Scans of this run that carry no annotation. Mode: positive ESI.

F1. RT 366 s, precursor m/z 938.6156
546.323: 1000
547.327: 299
548.328: 177
549.335: 54

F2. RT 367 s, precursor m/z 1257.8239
473.243: 1000
474.246: 231
475.239: 281
476.243: 75
829.558: 37

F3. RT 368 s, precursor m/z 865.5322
80.946: 90
82.945: 70
339.272: 43
437.270: 289
438.276: 36
473.240: 1000
474.244: 224
475.236: 345
476.248: 52
514.358: 52
525.259: 34
542.329: 36

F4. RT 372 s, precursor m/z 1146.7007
188.074: 36
194.051: 30
205.100: 138
339.270: 110
532.310: 281
533.314: 104
543.359: 1000
544.362: 355
545.365: 71
550.320: 121
551.321: 33
561.369: 547
562.371: 198
563.376: 57
568.330: 93
579.379: 537
580.382: 200
581.387: 40

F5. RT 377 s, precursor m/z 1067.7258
528.367: 886
529.371: 274
530.373: 52
562.351: 1000
563.354: 337
564.359: 70

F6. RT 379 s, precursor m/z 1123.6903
543.360: 42
544.367: 62
550.347: 109
551.350: 33
562.362: 47
584.332: 1000
585.335: 370
586.336: 57
1089.703: 36

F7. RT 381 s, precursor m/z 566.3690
120.065: 131
188.070: 80
189.073: 63
215.184: 34
321.259: 43
339.272: 102
398.277: 59
458.329: 146
459.331: 39
545.339: 56
562.350: 33
563.354: 1000
564.357: 309

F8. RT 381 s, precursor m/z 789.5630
93.069: 17
121.060: 13
197.079: 13
228.103: 19
233.123: 17
235.945: 13
237.103: 18
242.944: 14
281.133: 26
321.258: 13
329.213: 16
339.275: 17
344.027: 13
357.154: 13
357.289: 20
371.165: 18
378.910: 14
399.212: 19
415.287: 35
419.258: 16
426.329: 20
437.289: 16
484.301: 26
521.308: 16
523.287: 16
562.369: 39
584.331: 166
585.327: 37
596.686: 18
658.865: 14
689.348: 17
721.287: 13
755.989: 14
780.385: 15
787.531: 13
789.562: 1000

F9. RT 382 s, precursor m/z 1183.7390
166.087: 67
321.256: 57
339.275: 89
504.348: 1000
505.352: 407
506.353: 117
522.359: 473
523.360: 153
536.346: 95
537.342: 71
540.367: 473
541.376: 105
542.376: 40
562.355: 40
584.333: 46
608.359: 336
609.364: 170
610.358: 67
626.367: 84
627.364: 57
644.377: 136
645.377: 81
646.386: 36
688.346: 31
1145.678: 31

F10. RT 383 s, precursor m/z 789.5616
104.105: 11
131.073: 15
135.001: 10
144.109: 9
151.076: 10
184.075: 11
199.079: 11
231.178: 11
237.155: 13
304.918: 9
368.091: 9
397.273: 28
399.286: 16
415.287: 39
431.929: 13
433.302: 10
443.322: 10
519.268: 13
526.358: 9
528.367: 10
560.240: 10
562.340: 9
584.328: 38
585.336: 20
614.895: 9
625.295: 10
650.204: 10
665.350: 12
697.809: 12
726.283: 10
738.431: 10
749.833: 11
763.452: 10
787.420: 15
787.443: 19
789.561: 1000

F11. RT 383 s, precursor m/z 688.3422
79.050: 30
137.057: 40
159.092: 40
174.953: 33
178.003: 38
188.069: 40
196.041: 44
239.183: 34
270.070: 31
277.148: 38
297.135: 33
301.153: 50
308.154: 34
310.938: 38
314.058: 38
339.264: 51
373.249: 36
376.243: 33
393.167: 33
415.224: 35
487.350: 72
516.282: 48
525.365: 44
528.354: 37
543.352: 50
544.346: 31
550.342: 56
551.354: 57
565.313: 36
598.308: 68
599.288: 33
623.355: 43
642.293: 177
643.311: 118
670.328: 41
688.342: 1000

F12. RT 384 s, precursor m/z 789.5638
76.037: 11
127.026: 7
161.021: 9
197.081: 10
209.056: 7
209.080: 11
268.961: 7
285.726: 9
327.196: 7
358.286: 7
380.229: 8
393.254: 9
397.270: 34
398.290: 9
415.285: 25
433.296: 7
447.249: 7
452.183: 9
457.302: 7
458.333: 8
459.263: 11
484.327: 7
487.343: 17
543.095: 7
550.359: 7
580.946: 10
584.329: 42
585.325: 13
615.368: 7
653.370: 9
686.319: 7
689.328: 8
720.297: 8
736.431: 10
787.426: 9
789.562: 1000

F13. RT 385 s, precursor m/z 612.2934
81.073: 10
119.984: 9
133.100: 8
137.059: 9
163.072: 10
187.149: 9
191.972: 62
197.145: 13
199.146: 9
218.042: 10
227.181: 8
237.112: 9
238.014: 43
238.147: 14
244.217: 9
245.204: 9
295.151: 9
321.263: 14
323.121: 9
348.215: 9
351.757: 8
357.148: 9
437.269: 41
438.270: 20
453.248: 25
454.253: 17
471.245: 8
522.254: 16
523.243: 9
566.253: 245
567.258: 95
568.254: 41
609.309: 9
609.349: 12
610.329: 23
612.293: 1000

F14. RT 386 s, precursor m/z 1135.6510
148.044: 46
176.039: 65
194.050: 57
321.260: 101
339.271: 1000
340.274: 228
341.279: 33
357.281: 189
358.285: 42
532.310: 463
533.313: 143
534.312: 39
550.320: 240
551.324: 77
568.332: 129
569.334: 43

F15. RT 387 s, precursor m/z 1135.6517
148.044: 44
176.040: 65
194.050: 66
321.261: 124
339.271: 1000
340.275: 219
341.280: 32
357.282: 175
358.285: 49
532.310: 373
533.313: 127
534.311: 42
550.319: 153
551.322: 48
568.331: 90

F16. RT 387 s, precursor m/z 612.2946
87.975: 14
119.985: 23
148.048: 11
177.128: 10
182.086: 13
187.148: 9
191.947: 9
191.973: 61
193.084: 9
224.069: 9
238.014: 73
239.017: 16
251.069: 10
278.146: 10
321.256: 15
323.149: 14
339.282: 13
340.283: 21
365.200: 10
387.227: 9
437.260: 29
453.246: 19
547.205: 11
566.051: 10
566.254: 263
567.257: 75
568.252: 37
569.260: 9
574.500: 9
588.861: 9
595.442: 10
609.088: 10
609.324: 27
610.345: 11
610.405: 10
612.294: 1000

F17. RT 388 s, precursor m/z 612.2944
83.082: 22
107.079: 22
107.967: 22
111.042: 27
119.987: 34
165.056: 32
179.105: 22
182.078: 45
191.969: 26
207.114: 25
211.096: 30
219.175: 30
229.192: 23
230.204: 26
238.014: 107
240.013: 22
321.259: 36
331.168: 22
339.277: 25
365.140: 22
397.266: 41
428.290: 29
437.263: 27
452.802: 23
453.236: 25
471.244: 27
520.367: 36
565.079: 24
566.195: 34
566.253: 355
567.249: 114
568.264: 48
609.332: 96
610.005: 25
610.348: 58
612.293: 1000

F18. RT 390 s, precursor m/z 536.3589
90.054: 443
95.085: 122
107.085: 224
109.101: 200
120.080: 186
121.099: 250
135.117: 222
144.080: 525
149.132: 164
159.121: 135
161.131: 122
163.113: 138
166.089: 216
177.130: 131
189.169: 152
199.152: 138
201.169: 122
211.151: 126
213.164: 158
215.181: 306
225.165: 135
227.181: 177
229.162: 419
229.198: 142
230.168: 123
241.197: 132
243.178: 213
243.215: 170
257.191: 210
318.210: 123
321.260: 521
339.273: 1000
340.273: 430
428.318: 936
429.322: 237
499.371: 228

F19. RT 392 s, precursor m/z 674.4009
90.975: 37
110.070: 106
111.079: 38
119.084: 78
132.092: 36
157.081: 62
182.095: 392
184.115: 49
187.151: 59
195.004: 40
199.148: 42
200.063: 75
202.073: 59
228.102: 1000
229.105: 143
286.187: 49
321.266: 43
322.264: 46
335.127: 56
336.129: 47
339.271: 114
416.255: 44
448.332: 41
494.333: 51
499.873: 37
520.347: 99
566.358: 647
567.360: 199
568.366: 67
583.374: 200
584.377: 207
614.313: 43
656.395: 147
657.388: 99
659.408: 56
674.393: 83

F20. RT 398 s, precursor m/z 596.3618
95.085: 49
104.052: 219
107.086: 50
109.101: 54
119.084: 69
133.033: 99
133.098: 59
147.117: 70
149.134: 59
150.059: 1000
159.117: 78
161.135: 51
175.149: 74
183.118: 54
201.168: 94
203.145: 59
211.151: 190
215.182: 133
225.164: 55
229.160: 77
229.198: 50
232.101: 73
241.196: 51
243.173: 60
243.211: 68
257.192: 73
297.224: 90
297.262: 45
321.259: 465
322.260: 112
339.269: 849
340.277: 214
440.313: 66
488.321: 693
489.322: 238
490.318: 58

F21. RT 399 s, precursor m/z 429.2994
107.083: 9
149.134: 6
427.242: 6
429.299: 1000

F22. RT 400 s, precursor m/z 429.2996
429.299: 1000

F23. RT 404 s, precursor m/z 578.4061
86.095: 349
107.085: 63
109.100: 73
119.086: 67
121.102: 76
132.102: 1000
135.118: 92
145.101: 59
159.117: 78
175.149: 64
177.127: 73
188.074: 77
201.165: 73
211.151: 149
213.165: 76
214.146: 122
215.181: 193
225.166: 116
227.182: 65
229.160: 157
229.198: 80
231.176: 74
239.182: 82
241.201: 72
243.175: 74
243.208: 65
295.248: 58
297.225: 109
297.259: 75
311.275: 67
321.260: 467
322.264: 81
339.271: 636
340.275: 272
470.364: 828
471.368: 299

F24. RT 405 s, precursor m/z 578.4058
86.096: 368
121.099: 129
132.102: 1000
137.093: 104
146.058: 106
147.119: 154
159.117: 124
161.133: 207
175.117: 97
175.151: 140
185.136: 94
188.073: 281
191.146: 115
201.158: 104
203.177: 120
205.097: 113
211.150: 154
213.167: 110
214.147: 460
215.185: 214
217.160: 152
229.162: 280
243.176: 193
257.194: 154
308.218: 120
321.258: 361
322.263: 181
339.270: 552
340.271: 235
348.259: 99
375.246: 117
452.344: 112
470.363: 926
471.368: 687
575.376: 103
576.385: 177

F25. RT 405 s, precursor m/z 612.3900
81.069: 80
119.086: 154
120.083: 702
147.118: 87
148.125: 78
149.136: 205
161.136: 131
166.088: 1000
167.093: 219
177.126: 135
187.120: 70
192.102: 76
201.171: 110
202.117: 74
203.187: 152
211.147: 76
213.165: 76
215.177: 196
217.159: 143
231.175: 105
239.176: 143
241.204: 95
243.173: 101
248.142: 106
297.220: 129
321.261: 101
339.271: 583
340.271: 127
342.215: 70
504.351: 715
505.011: 78
505.349: 327
528.190: 70
609.338: 616
610.340: 146
610.367: 205

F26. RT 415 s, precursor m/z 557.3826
85.063: 8
105.069: 11
123.037: 12
137.024: 9
145.075: 12
159.123: 9
188.151: 10
193.092: 9
211.146: 10
222.120: 12
227.059: 10
227.080: 10
253.109: 9
269.122: 8
283.120: 10
311.294: 26
333.286: 10
339.260: 8
343.275: 12
357.290: 12
358.870: 12
389.322: 9
391.217: 10
415.247: 10
437.912: 12
439.094: 12
488.337: 10
491.436: 10
494.439: 13
501.398: 13
509.509: 10
550.980: 10
552.228: 12
554.256: 13
554.380: 10
557.381: 1000

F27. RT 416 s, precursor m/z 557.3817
87.043: 21
90.975: 20
115.077: 23
121.058: 16
137.097: 20
141.053: 19
150.143: 20
153.062: 23
153.090: 18
187.146: 18
189.163: 37
191.011: 20
233.081: 20
253.105: 18
258.191: 18
267.030: 20
283.253: 17
285.010: 20
288.147: 18
304.266: 17
305.203: 22
311.291: 36
342.992: 18
369.200: 19
415.288: 35
439.395: 21
492.316: 31
499.356: 20
500.351: 16
501.359: 20
515.428: 21
515.987: 17
527.423: 19
554.369: 37
554.530: 22
557.381: 1000

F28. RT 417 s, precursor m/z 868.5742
122.027: 53
229.167: 40
231.173: 31
295.208: 71
297.219: 31
319.243: 144
320.248: 72
321.259: 112
335.241: 30
337.256: 1000
338.258: 221
339.270: 342
340.272: 136
355.268: 385
356.268: 156
357.281: 59
441.275: 41
442.279: 47
458.272: 201
459.279: 50
460.289: 300
461.291: 102
462.294: 37
476.280: 32
478.299: 42
796.532: 179
797.537: 96
798.531: 35
814.544: 149
815.542: 66
816.538: 30
832.554: 94
833.556: 49
850.561: 38

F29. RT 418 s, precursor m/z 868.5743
122.027: 38
125.096: 32
145.103: 31
213.165: 51
223.151: 31
229.161: 52
239.180: 34
255.177: 50
295.209: 35
319.245: 171
321.261: 96
322.262: 36
337.254: 1000
338.259: 244
339.272: 524
340.275: 117
355.266: 354
356.270: 106
357.278: 71
440.260: 35
442.279: 101
458.273: 370
459.280: 99
460.288: 287
461.293: 118
462.289: 45
476.284: 67
478.291: 35
796.530: 274
797.533: 114
798.551: 46
814.541: 181
815.544: 104
816.546: 61
832.556: 95
833.560: 59

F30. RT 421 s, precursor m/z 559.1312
80.946: 37
135.115: 17
153.092: 14
179.105: 15
181.087: 18
182.082: 55
203.182: 23
207.145: 14
209.122: 13
223.063: 22
225.046: 33
230.171: 13
240.191: 14
265.048: 15
269.140: 13
281.047: 18
285.131: 14
286.015: 21
287.009: 18
299.081: 15
300.060: 14
301.063: 21
357.069: 32
359.213: 14
375.102: 17
377.139: 14
392.314: 36
398.327: 14
414.286: 21
439.392: 17
458.223: 15
504.360: 14
545.326: 16
552.182: 15
557.374: 22
559.131: 1000

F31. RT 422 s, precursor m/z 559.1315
107.084: 10
128.956: 15
134.104: 10
209.030: 10
223.065: 20
224.064: 15
225.042: 16
227.041: 12
269.001: 15
270.985: 10
277.114: 11
281.050: 14
282.056: 13
284.826: 10
285.011: 16
285.278: 10
287.015: 17
299.065: 19
300.068: 18
301.060: 20
311.296: 19
355.071: 16
356.062: 15
357.074: 52
358.067: 20
373.103: 10
377.207: 12
380.315: 20
389.291: 15
459.383: 10
461.353: 10
513.401: 10
544.370: 10
557.332: 10
557.458: 14
559.131: 1000

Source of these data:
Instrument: maXis
Study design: Synthetic mixtures of conjugated bile acids were made by coupling bile acids with amino acids and analysed by LC-MS/MS to build reference spectra. These standards support reverse metabolomics searches of public data. There are no biological groups to compare.
Method: maXis Q-ToF LC-MS/MS
Material: synthetic conjugated bile acid mixture (bile acids CA, CDCA, DCA, HDCA, UDCA, muricholic acids with amino acids)
Run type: standard
Data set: Synthetic Conjugated Bile Acid Mixtures qtof
